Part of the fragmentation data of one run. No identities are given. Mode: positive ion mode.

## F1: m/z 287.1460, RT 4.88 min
89.017 12
99.042 11
99.077 13
113.060 100
114.063 21
149.127 11
225.102 15
230.114 9
235.202 12
240.242 13
240.988 8
249.215 10
251.203 19
269.056 12
269.216 9
270.131 9
271.226 12
285.288 9

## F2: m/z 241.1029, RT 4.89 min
95.083 13
113.060 36
121.104 18
151.074 14
163.113 17
177.123 13
183.113 12
189.114 12
198.080 14
207.133 14
207.176 16
212.208 16
223.045 11
223.176 15
241.103 100

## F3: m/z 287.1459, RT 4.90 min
113.060 100
114.063 11
123.083 6
148.122 6
165.060 6
169.124 6
197.195 7
211.206 7
213.155 8
227.151 6
240.228 8
250.189 7
251.172 7
267.190 8
268.177 7
269.141 6
278.150 8
285.290 11

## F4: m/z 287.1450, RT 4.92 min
105.034 13
113.059 100
113.127 9
114.063 15
141.088 13
173.118 9
201.054 19
222.998 7
225.099 12
240.228 10
245.064 12
247.026 10
251.197 5
253.199 12
264.026 9
269.124 7
269.212 11
285.288 14

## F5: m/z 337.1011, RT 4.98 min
127.074 60
136.051 40
137.092 60
176.070 43
181.062 48
187.060 45
187.139 58
198.024 40
218.141 62
221.116 52
237.077 37
237.301 38
250.190 52
261.060 55
317.202 40
319.181 57
328.159 48
335.218 100

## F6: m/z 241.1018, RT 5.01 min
86.060 49
113.051 68
163.064 63
177.160 37
189.048 71
189.092 100
207.098 80
220.092 71
223.165 85
239.068 44

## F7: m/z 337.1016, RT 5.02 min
90.053 23
95.086 25
97.101 18
121.100 32
123.113 19
124.108 27
145.105 17
151.072 19
152.124 23
171.106 22
203.103 29
210.075 21
235.100 27
245.073 24
287.142 23
288.132 22
335.227 18
337.106 100

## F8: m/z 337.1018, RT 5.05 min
93.070 20
101.060 24
115.964 23
124.117 17
136.052 21
175.146 31
185.134 31
222.986 17
223.132 23
232.176 28
249.174 21
257.057 18
259.169 17
289.181 22
291.159 17
295.193 25
335.225 17
337.104 100

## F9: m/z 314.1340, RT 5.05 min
105.034 23
149.062 46
150.057 26
189.110 34
211.064 32
227.061 35
231.054 29
235.205 25
238.084 26
246.081 28
249.069 61
279.234 26
281.131 28
295.224 27
298.174 25
298.225 31
305.129 28
314.137 100

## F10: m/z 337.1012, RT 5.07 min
111.048 9
151.114 12
151.138 9
153.130 8
177.107 11
228.196 15
275.110 12
275.196 14
286.179 15
295.166 10
304.149 17
307.157 11
311.139 8
322.252 8
324.182 9
335.192 15
335.218 11
337.106 100

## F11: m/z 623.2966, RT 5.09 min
125.099 7
209.080 8
225.930 8
227.122 8
242.179 7
251.110 7
271.222 9
289.120 7
331.179 8
385.196 9
397.229 8
435.196 13
437.217 9
519.133 8
620.393 15
621.365 11
621.400 11
623.301 100

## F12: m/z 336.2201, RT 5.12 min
113.057 88
149.066 60
172.118 79
176.136 60
179.103 37
183.104 49
229.996 49
243.063 37
251.130 63
260.051 58
281.201 74
296.138 42
301.207 58
312.151 42
313.102 37
317.224 65
334.168 100
334.208 44

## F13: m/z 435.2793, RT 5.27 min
85.069 21
121.038 31
123.080 18
139.050 19
157.008 16
178.171 18
220.087 20
251.124 21
262.229 19
308.985 21
357.707 16
361.196 16
371.261 17
408.210 18
417.270 22
418.273 23
425.268 20
435.285 100

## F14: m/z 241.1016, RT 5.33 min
99.081 9
106.040 12
123.114 14
145.098 12
149.096 10
163.128 8
197.195 8
207.171 8
223.194 10
226.215 10
235.024 6
241.103 100

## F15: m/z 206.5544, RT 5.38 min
83.996 22
105.032 100
106.040 17
147.984 21
149.100 22
160.988 48
172.123 5
179.002 24
180.000 11
187.131 12
195.053 13
197.016 52
201.062 20
204.055 34

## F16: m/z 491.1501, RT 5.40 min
105.033 16
149.060 20
150.061 5
160.989 6
179.004 4
267.052 5
285.065 4
334.097 100
335.099 14
336.092 4
371.079 12
389.090 8
475.107 23
476.110 9

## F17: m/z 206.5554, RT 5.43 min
105.033 100
106.036 10
160.991 10
162.001 16
162.994 13
178.999 21
180.990 11
197.006 26
198.016 12
202.018 16
204.052 15

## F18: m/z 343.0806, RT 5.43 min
105.034 100
106.038 14
113.065 18
137.057 15
149.061 52
150.046 13
150.063 14
163.074 22
173.131 17
208.917 13
257.012 13
263.166 14
266.998 16
283.024 33
283.056 16
285.027 17
309.224 14
343.078 14

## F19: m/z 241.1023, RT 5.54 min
105.035 23
113.061 13
148.838 4
169.129 23
201.183 16
224.099 14
225.159 11
241.105 100

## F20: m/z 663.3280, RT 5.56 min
121.120 13
145.103 13
201.161 15
209.092 14
213.111 15
245.195 12
249.095 14
251.111 13
319.202 14
334.219 12
335.199 12
401.168 13
475.234 22
524.286 13
549.278 14
625.358 16
661.393 14
663.332 100

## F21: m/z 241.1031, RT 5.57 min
95.086 26
141.127 21
149.132 46
153.098 24
163.075 21
171.080 25
173.128 16
207.176 17
223.102 19
223.164 24
241.103 100

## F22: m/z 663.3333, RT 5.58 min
95.050 19
109.103 19
112.069 21
163.075 22
189.125 19
227.129 37
233.132 21
249.110 34
261.112 19
267.158 23
404.237 17
409.318 18
431.257 18
475.230 23
605.298 18
636.363 21
643.422 35
663.329 100

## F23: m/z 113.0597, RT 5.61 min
113.060 100

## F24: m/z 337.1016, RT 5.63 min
86.106 24
99.101 17
105.070 16
125.099 23
179.090 21
195.096 22
222.080 17
222.142 16
235.201 18
279.267 20
289.245 17
293.177 21
307.213 16
334.671 27
335.187 31
335.217 32
335.280 26
337.102 100

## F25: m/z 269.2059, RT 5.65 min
84.056 6
91.054 8
100.113 8
147.106 8
149.139 6
151.145 7
153.122 9
167.991 10
179.143 6
208.178 6
216.184 10
225.224 6
250.194 7
251.177 4
251.203 13
251.228 9
252.201 5
269.209 100

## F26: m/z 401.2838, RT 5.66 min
99.047 9
115.112 11
193.122 9
209.115 10
211.052 9
250.150 12
287.149 10
323.189 10
327.186 11
344.173 13
354.209 10
359.136 9
365.146 12
382.098 10
382.196 11
386.224 12
399.279 16
401.287 100

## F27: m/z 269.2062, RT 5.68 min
99.083 11
104.076 9
107.088 10
125.101 10
127.094 9
127.114 9
141.091 8
151.103 8
153.128 12
210.156 9
215.177 7
223.095 6
245.107 8
251.177 9
251.202 13
252.131 7
267.157 10
269.208 100

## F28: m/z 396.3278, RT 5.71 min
110.062 19
121.067 14
125.095 15
139.131 14
209.153 17
221.140 15
239.156 49
281.138 17
287.146 20
303.133 16
311.237 14
333.157 15
335.146 18
335.262 15
379.306 100
380.306 27
389.221 14
396.325 29

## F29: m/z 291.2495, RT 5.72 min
85.104 30
89.060 32
99.105 23
124.132 23
133.086 53
151.096 100
152.100 19
192.144 24
219.210 17
231.209 17
233.147 20
239.031 18
249.139 21
255.232 16
262.962 20
275.192 15
282.146 18
291.249 68

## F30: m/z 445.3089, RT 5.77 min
101.065 17
169.157 15
175.146 18
209.155 19
230.158 17
234.084 14
246.012 21
284.076 24
291.199 15
326.210 14
351.728 26
356.224 16
369.700 17
389.227 14
426.250 15
430.255 15
443.307 17
445.313 100

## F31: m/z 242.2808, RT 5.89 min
113.068 12
143.103 16
165.167 11
171.015 2
183.151 7
183.172 9
242.285 100

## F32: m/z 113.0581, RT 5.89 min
98.000 32
100.508 35
107.357 5
113.060 100

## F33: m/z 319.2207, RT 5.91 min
99.107 12
107.068 11
121.104 8
124.037 5
141.082 10
153.125 6
245.045 9
274.126 10
300.203 9
301.216 11
302.211 6
317.206 7
317.288 11
319.225 100

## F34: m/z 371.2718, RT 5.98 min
111.117 8
123.082 8
125.099 9
129.154 10
143.107 9
189.110 9
194.100 10
201.146 8
210.055 8
279.227 10
292.179 9
340.278 10
343.190 10
354.276 10
354.408 10
364.177 10
366.129 10
371.275 100

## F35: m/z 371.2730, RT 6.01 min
85.062 10
109.099 13
161.125 10
172.939 10
187.033 11
197.041 11
247.097 18
267.099 12
269.264 11
279.137 11
329.145 14
339.267 11
341.198 10
353.206 12
353.263 12
363.167 10
369.420 11
371.276 100

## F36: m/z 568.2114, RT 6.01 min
95.044 14
105.030 14
109.103 13
131.103 13
149.060 100
151.067 14
193.087 26
221.166 12
227.171 12
264.239 13
265.111 15
341.100 69
365.155 16
461.312 14
487.276 13
565.310 23
565.374 26
568.217 24

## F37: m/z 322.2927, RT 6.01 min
97.105 31
133.090 26
149.115 23
151.093 27
155.177 27
171.116 16
181.124 19
195.137 18
215.090 27
229.220 27
245.217 22
283.228 11
297.703 16
305.266 100
305.300 21
306.233 24
307.250 25
308.174 12

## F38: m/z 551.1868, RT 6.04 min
105.028 60
121.100 63
127.114 70
139.076 77
149.059 70
149.088 58
151.114 58
167.102 72
183.099 70
205.098 65
235.212 70
305.189 77
335.159 63
344.184 84
378.154 77
432.176 67
530.126 100
533.356 70

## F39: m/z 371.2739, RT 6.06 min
95.088 13
105.033 26
106.047 10
163.074 25
164.071 14
260.067 10
268.266 12
273.243 10
275.257 15
290.171 10
313.285 10
317.011 11
337.314 13
352.207 13
353.206 10
369.220 19
369.295 10
371.277 100

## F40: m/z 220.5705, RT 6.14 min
105.031 45
111.124 7
123.040 25
160.989 26
162.983 19
163.071 52
177.157 29
179.002 16
196.231 24
197.013 95
215.025 100
217.066 23
217.991 26

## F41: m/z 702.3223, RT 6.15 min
105.034 7
163.075 100
164.079 17
343.154 60
344.156 12
360.178 7
361.186 4
365.137 71

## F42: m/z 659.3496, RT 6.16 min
95.087 27
135.120 35
147.118 30
188.119 27
282.211 34
315.146 27
317.224 29
360.183 31
365.138 100
365.228 32
366.144 94
367.143 33
377.191 28
435.324 28
505.727 31
625.031 31
639.432 30
641.440 41

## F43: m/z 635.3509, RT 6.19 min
85.046 21
89.062 21
181.100 31
234.192 19
285.230 21
322.053 22
323.197 24
339.153 46
365.136 100
366.139 36
402.283 20
509.307 21
542.319 29
590.336 20
619.413 21
625.260 21
633.348 19
633.400 27

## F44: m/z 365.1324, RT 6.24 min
123.107 21
141.165 37
169.101 22
195.125 21
245.073 20
257.245 27
281.204 23
289.215 21
304.208 24
330.288 28
336.287 26
345.186 27
346.286 46
347.276 29
349.168 22
363.205 29
363.306 26
365.130 100

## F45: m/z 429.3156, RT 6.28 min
133.085 14
147.012 13
167.105 13
173.118 12
187.057 12
204.072 13
227.181 14
231.945 16
233.933 12
267.174 18
287.200 13
319.307 12
369.152 14
393.365 14
406.061 14
410.340 16
427.156 14
429.317 100

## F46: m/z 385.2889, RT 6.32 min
95.092 7
201.087 8
245.154 8
251.171 7
253.201 7
269.153 7
271.173 9
287.163 14
313.203 7
335.144 7
347.190 8
365.223 10
369.160 19
369.222 7
369.302 8
383.200 16
383.286 9
385.292 100

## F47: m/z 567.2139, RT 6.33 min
93.070 16
101.063 17
125.098 17
133.086 17
152.994 17
174.091 19
184.132 15
227.207 19
258.138 16
273.177 16
286.178 18
291.203 15
341.139 21
347.108 26
348.115 15
445.184 36
481.323 15
567.220 100

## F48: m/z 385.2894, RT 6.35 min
99.047 6
105.038 7
136.925 12
170.102 6
172.942 8
175.146 8
190.948 8
195.028 8
259.095 6
271.189 9
301.145 8
324.260 6
327.074 6
333.138 11
336.250 6
354.217 7
371.257 8
385.293 100

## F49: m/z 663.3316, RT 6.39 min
184.103 10
191.115 8
265.163 11
275.175 8
309.143 8
337.123 10
339.130 8
353.202 9
365.144 16
393.250 10
472.344 9
543.388 13
545.411 9
563.412 9
608.491 10
613.384 10
661.429 10
663.336 100

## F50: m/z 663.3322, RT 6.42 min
95.087 12
184.076 30
213.120 10
239.152 10
241.198 9
247.173 11
276.148 9
283.187 9
287.048 10
319.210 11
453.272 11
471.280 10
544.388 11
549.830 11
605.406 8
652.963 9
661.394 9
663.337 100

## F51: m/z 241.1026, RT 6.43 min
118.095 25
189.013 8
190.000 14
209.018 12
211.174 22
225.075 20
241.106 100

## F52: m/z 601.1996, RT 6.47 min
131.090 14
133.085 14
149.059 14
169.199 14
187.112 11
210.994 12
233.076 32
257.248 14
382.090 12
415.222 12
453.242 12
484.308 11
518.379 13
581.076 11
598.871 11
598.925 14
599.439 13
601.205 100

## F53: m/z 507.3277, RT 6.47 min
83.050 12
97.107 15
111.082 24
133.080 12
135.122 14
137.099 12
141.018 14
147.118 14
187.152 14
209.121 14
223.206 15
229.163 14
243.150 16
327.197 21
336.239 14
429.310 34
429.349 14
507.328 100

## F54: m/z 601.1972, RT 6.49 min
99.044 10
107.089 9
133.093 9
233.077 10
234.094 9
239.149 8
252.182 9
349.175 8
381.095 35
415.246 12
415.279 9
451.146 9
479.158 13
520.381 9
537.206 9
582.409 8
599.333 11
601.205 100

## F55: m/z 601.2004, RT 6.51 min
153.125 6
213.114 9
217.116 6
223.149 6
233.079 26
234.078 7
315.077 8
324.274 8
381.094 13
395.230 7
446.294 10
468.314 7
471.297 6
474.306 7
479.159 12
525.193 7
599.329 8
601.202 100

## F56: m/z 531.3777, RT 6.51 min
151.079 11
178.169 12
211.095 13
223.131 12
228.148 10
229.159 11
237.071 10
239.019 11
249.139 11
295.853 12
333.204 10
341.256 11
374.236 10
472.309 15
514.378 10
529.350 18
529.416 12
531.385 100

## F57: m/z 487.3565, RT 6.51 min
90.061 12
109.066 10
111.084 13
117.092 10
123.078 11
133.087 13
136.047 10
210.116 11
221.150 13
233.153 12
257.248 14
281.705 10
299.137 14
358.203 12
437.353 11
450.346 11
485.388 11
487.357 100

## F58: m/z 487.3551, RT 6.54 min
111.109 13
149.047 14
201.169 17
233.226 14
239.145 15
249.183 18
271.163 17
280.212 14
313.305 16
324.235 16
333.196 12
369.264 16
400.242 15
402.037 12
409.229 13
422.231 15
485.329 17
487.360 100

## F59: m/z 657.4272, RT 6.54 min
137.131 37
161.137 37
177.110 33
187.155 33
200.142 35
203.100 39
225.108 34
237.164 54
246.987 34
272.151 37
277.164 35
343.216 33
451.317 55
561.392 100
561.424 59
621.402 45
639.421 95
657.431 38

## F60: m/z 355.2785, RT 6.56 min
95.088 14
107.074 19
123.981 22
127.109 16
135.112 14
263.085 12
264.236 12
279.230 21
310.036 16
315.028 8
325.147 12
336.301 14
336.878 15
349.826 8
353.145 18
353.267 14
355.279 100

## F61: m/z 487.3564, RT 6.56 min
81.069 11
125.099 9
134.103 9
147.952 9
159.114 11
213.105 9
235.128 10
338.122 10
339.068 14
363.258 10
371.222 10
388.171 9
394.225 10
407.330 12
451.348 10
485.284 11
485.346 9
487.358 100

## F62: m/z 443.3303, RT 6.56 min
97.099 10
125.057 9
137.052 12
149.132 16
177.106 10
227.237 11
253.100 10
258.252 9
299.254 9
302.217 10
363.308 14
364.312 9
389.294 11
393.155 9
399.259 12
427.353 10
441.318 18
443.334 100

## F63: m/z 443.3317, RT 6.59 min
96.087 11
109.093 8
111.078 10
121.098 10
135.043 9
171.113 8
204.095 13
235.088 8
240.156 7
244.058 10
249.108 8
279.240 9
295.127 7
391.222 9
407.189 8
433.107 9
438.140 8
443.333 100

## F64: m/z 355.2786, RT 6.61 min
95.051 7
151.108 10
153.103 6
181.102 8
209.095 8
253.075 10
267.069 8
281.347 9
284.207 6
288.924 6
314.219 7
330.154 7
337.354 7
339.161 13
339.255 9
353.108 7
353.154 11
355.280 100

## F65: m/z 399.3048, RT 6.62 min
132.920 9
136.089 10
158.996 9
160.128 10
185.150 8
187.033 10
201.124 8
249.114 8
251.042 8
264.161 8
268.934 7
284.164 10
289.056 8
299.147 12
325.244 7
380.348 9
392.168 7
399.309 100

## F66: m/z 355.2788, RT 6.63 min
95.016 10
151.138 7
158.986 8
165.126 8
165.164 10
261.230 7
295.288 6
328.144 6
333.211 5
335.312 4
341.050 6
352.120 2
353.151 11
353.176 7
353.269 9
353.344 7
355.282 100

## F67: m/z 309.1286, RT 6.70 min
84.055 5
97.101 3
150.060 3
151.096 5
167.171 4
206.191 3
207.173 4
237.230 4
238.933 2
247.203 2
265.259 2
275.211 2
275.281 3
276.879 2
290.187 2
291.182 4
307.225 5
309.130 100

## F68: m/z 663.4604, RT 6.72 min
117.090 2
156.109 2
184.070 2
189.127 2
204.109 2
241.109 2
263.123 2
265.208 2
283.144 2
287.159 2
309.132 2
437.336 3
445.233 2
486.330 2
643.500 3
660.360 2
660.521 2
663.464 100

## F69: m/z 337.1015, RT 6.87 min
81.069 14
83.082 12
107.084 16
153.103 17
182.028 12
199.028 11
239.059 11
249.133 10
300.268 11
310.067 13
314.057 13
315.152 13
319.223 13
320.238 12
321.030 15
321.244 14
335.173 13
337.104 100

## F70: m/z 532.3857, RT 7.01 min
125.059 9
191.168 7
233.077 9
233.123 11
261.150 10
281.251 8
327.179 8
329.221 13
356.210 10
369.318 8
388.244 8
470.329 10
477.291 11
487.328 10
523.211 8
529.347 8
530.405 9
532.391 100

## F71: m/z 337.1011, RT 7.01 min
89.060 26
101.053 18
123.116 19
143.126 19
153.100 14
156.993 18
195.064 16
239.105 17
286.091 16
318.907 4
337.101 100

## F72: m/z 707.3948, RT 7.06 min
95.088 6
157.100 6
184.078 8
200.980 7
225.170 6
228.948 8
257.021 5
273.232 5
295.233 8
356.288 7
365.276 6
389.227 7
395.262 5
508.388 6
703.508 6
705.403 8
705.479 6
707.397 100

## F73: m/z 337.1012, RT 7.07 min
93.056 12
93.072 17
123.076 13
125.021 17
213.132 7
233.132 13
267.161 11
283.114 9
287.281 9
300.817 6
326.369 16
333.055 4
335.185 6
335.243 10
337.105 100

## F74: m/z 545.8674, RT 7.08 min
89.060 90
97.104 54
125.086 54
133.086 100
191.105 54
206.094 71
215.131 54
221.137 56
245.136 60
263.127 56
265.130 60
265.164 63
327.759 62
396.781 56
523.844 62
529.378 60
537.363 75
538.508 63

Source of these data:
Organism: Homo sapiens
Mass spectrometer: maXis
Material: skin swab, chest
Time: Week 3
Method: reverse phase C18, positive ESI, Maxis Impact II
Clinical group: healthy
Dataset: Lululemon clothes study
